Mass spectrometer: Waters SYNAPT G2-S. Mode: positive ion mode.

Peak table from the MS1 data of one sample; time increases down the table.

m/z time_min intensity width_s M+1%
369.152 6.94 5.0e4 12 -
251.128 6.94 1.4e4 13 -
261.110 6.94 1.2e4 17 -
340.248 6.94 1.2e4 17 -
381.260 6.94 5.9e3 17 -
227.071 6.94 5.3e3 24 -
193.122 6.94 4.3e3 43 -
344.188 6.94 3.8e3 29 -
533.234 6.94 3.5e3 21 -
489.245 7.00 9.6e4 34 -
437.214 7.00 5.7e4 17 20
255.211 7.00 5.4e4 17 -
454.292 7.00 4.4e4 21 -
413.178 7.00 2.8e4 13 20
479.224 7.00 1.7e4 12 -
393.152 7.00 9.2e3 13 -
455.224 7.00 7.8e3 22 -
523.249 7.00 7.8e3 17 -
384.274 7.00 5.7e3 33 -
203.180 7.00 5.4e3 17 -
215.180 7.00 3.7e3 29 -
533.271 7.08 1.7e4 29 -
631.343 7.08 5.8e3 13 -
325.161 7.08 4.1e3 12 -
555.308 7.14 4.3e5 17 28
414.299 7.14 1.2e5 20 26
342.264 7.14 1.3e4 17 -
519.295 7.14 1.1e4 33 -
360.217 7.14 7.2e3 22 -
339.268 7.14 7.0e3 20 -
536.248 7.14 4.1e3 20 -
250.178 7.14 3.9e3 12 -
470.286 7.22 5.1e5 24 -
430.294 7.22 5.1e4 24 -
355.262 7.22 4.8e4 16 -
309.257 7.22 3.0e4 17 -
357.278 7.22 2.7e4 16 26
446.289 7.22 2.1e4 25 31
468.272 7.22 1.9e4 20 -
373.273 7.22 1.8e4 20 -
517.219 7.22 1.7e4 29 -
337.252 7.22 1.2e4 20 -
487.251 7.22 6.3e3 25 -
523.286 7.22 5.5e3 16 27
513.265 7.28 3.6e4 17 -
279.231 7.28 6.6e3 20 -
288.289 7.34 5.7e4 15 -
557.323 7.34 1.9e4 12 -
591.312 7.34 9.5e3 15 -
271.188 7.34 3.8e3 12 -
419.203 7.42 4.9e3 20 22
416.315 7.47 8.7e4 20 -
438.297 7.47 4.2e4 12 -
558.245 7.47 1.9e4 25 -
405.224 7.47 7.6e3 20 24
237.148 7.47 3.4e3 21 -
449.250 7.55 1.4e4 17 22
515.281 7.55 9.6e3 17 -
412.283 7.55 6.8e3 12 -
493.276 7.55 6.1e3 17 28
430.294 7.55 3.9e3 12 -
517.276 7.69 9.8e3 28 -
447.235 7.69 3.7e3 12 -
316.321 7.75 1.6e4 12 -
421.219 7.75 3.8e3 20 -
337.104 8.02 3.9e4 13 -
307.188 8.02 5.3e3 16 16
332.332 8.16 1.2e5 15 20
359.240 8.16 9.7e3 23 -
241.178 8.22 3.5e3 25 -
365.136 8.55 7.5e4 12 -
592.821 8.55 4.2e3 28 -
269.209 8.63 9.1e3 23 -
335.219 8.63 7.2e3 12 21
313.235 8.63 4.0e3 15 16
335.125 8.69 4.2e4 12 19
351.099 8.69 9.8e3 12 19
301.141 8.74 8.5e4 12 16
771.485 8.96 1.9e4 17 -
722.503 8.96 1.1e4 23 -
595.380 9.02 1.3e4 13 -
313.214 9.02 1.2e4 17 -
331.224 9.02 1.2e4 12 -
463.302 9.02 1.0e4 17 -
375.250 9.02 8.0e3 12 -
368.425 9.02 4.4e3 12 -
309.204 9.16 3.7e3 17 -
297.240 9.29 7.0e4 12 16
341.266 9.29 6.1e4 16 18
385.292 9.29 4.4e4 16 -
429.317 9.29 3.3e4 16 -
144.102 9.43 4.5e3 84 -
311.255 9.49 5.2e4 16 16
355.281 9.49 1.5e4 16 6
337.235 9.57 1.3e4 12 18
217.105 9.68 6.4e3 256 -
170.097 9.68 6.3e3 261 -
229.141 9.76 4.5e3 273 22
173.079 9.82 1.1e4 261 -
325.271 9.82 1.0e4 16 21
369.297 9.90 1.4e4 16 21
413.322 9.90 6.7e3 16 -
226.952 9.90 3.5e3 154 6
413.266 10.55 3.2e4 16 22
429.240 10.55 4.1e3 20 -
393.297 10.61 4.9e3 15 -
441.297 11.01 4.9e3 20 30
610.183 11.66 4.3e3 16 46
685.434 12.20 1.3e4 13 46
124.087 13.25 1.5e4 249 -
158.964 13.31 8.7e3 12 -
122.097 13.31 5.9e3 12 -
216.923 13.31 5.7e3 15 -
385.178 13.31 3.4e3 12 -
118.087 13.37 6.4e3 20 -
101.950 13.45 4.6e3 13 -
113.964 13.78 1.4e4 44 4
137.988 13.91 8.8e3 44 9
